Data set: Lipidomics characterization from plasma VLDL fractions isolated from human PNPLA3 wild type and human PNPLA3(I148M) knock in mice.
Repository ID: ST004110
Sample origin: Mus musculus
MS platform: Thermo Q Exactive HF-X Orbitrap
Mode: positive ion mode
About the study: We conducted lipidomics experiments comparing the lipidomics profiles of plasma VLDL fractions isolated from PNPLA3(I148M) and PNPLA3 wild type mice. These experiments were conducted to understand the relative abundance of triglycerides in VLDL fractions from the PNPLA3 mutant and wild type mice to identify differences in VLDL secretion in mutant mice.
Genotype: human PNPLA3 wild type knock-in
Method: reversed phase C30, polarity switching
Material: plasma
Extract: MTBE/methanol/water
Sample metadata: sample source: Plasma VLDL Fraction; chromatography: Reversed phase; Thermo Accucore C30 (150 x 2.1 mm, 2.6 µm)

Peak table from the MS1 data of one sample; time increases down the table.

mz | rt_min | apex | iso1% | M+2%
450.3789 | 7.26 | 1.1e5 | - | -
787.6683 | 7.26 | 1.0e5 | - | -
785.6880 | 7.26 | 1.0e5 | - | -
747.6830 | 7.29 | 2.7e5 | 34 | -
666.6021 | 7.31 | 1.9e5 | - | -
353.3029 | 7.31 | 1.5e5 | - | -
290.2842 | 7.31 | 9.9e4 | - | -
786.6861 | 7.33 | 1.3e5 | - | -
371.1013 | 7.33 | 9.9e4 | - | -
683.6094 | 7.35 | 4.3e5 | 46 | -
679.6357 | 7.35 | 3.5e5 | 41 | -
791.6897 | 7.35 | 2.0e5 | - | -
761.6925 | 7.35 | 1.9e5 | - | -
769.7146 | 7.35 | 1.8e5 | 62 | -
256.2271 | 7.35 | 1.3e5 | - | -
708.1711 | 7.36 | 1.2e5 | - | -
407.3343 | 7.36 | 1.2e5 | - | -
224.9758 | 7.36 | 1.0e5 | - | -
707.1697 | 7.38 | 1.6e5 | - | -
309.1674 | 7.38 | 1.1e5 | - | -
337.2346 | 7.38 | 1.0e5 | - | -
215.1755 | 7.39 | 1.0e5 | - | -
725.6879 | 7.41 | 3.2e5 | - | -
740.5782 | 7.51 | 1.9e5 | 43 | -
875.7566 | 7.53 | 1.5e5 | 52 | -
406.3292 | 7.54 | 3.9e5 | - | -
716.6311 | 7.54 | 1.7e5 | - | -
333.2397 | 7.54 | 1.1e5 | - | -
786.6862 | 7.54 | 1.1e5 | - | -
760.6973 | 7.54 | 1.1e5 | - | -
224.9737 | 7.54 | 9.9e4 | - | -
720.6528 | 7.56 | 1.0e5 | - | -
701.6911 | 7.57 | 1.1e5 | - | -
258.1562 | 7.57 | 1.0e5 | - | -
739.5742 | 7.58 | 4.6e5 | - | -
227.2118 | 7.58 | 1.0e5 | - | -
211.0927 | 7.58 | 1.0e5 | - | -
726.6115 | 7.60 | 1.8e5 | - | -
478.4106 | 7.60 | 1.3e5 | - | -
309.1306 | 7.60 | 1.1e5 | - | -
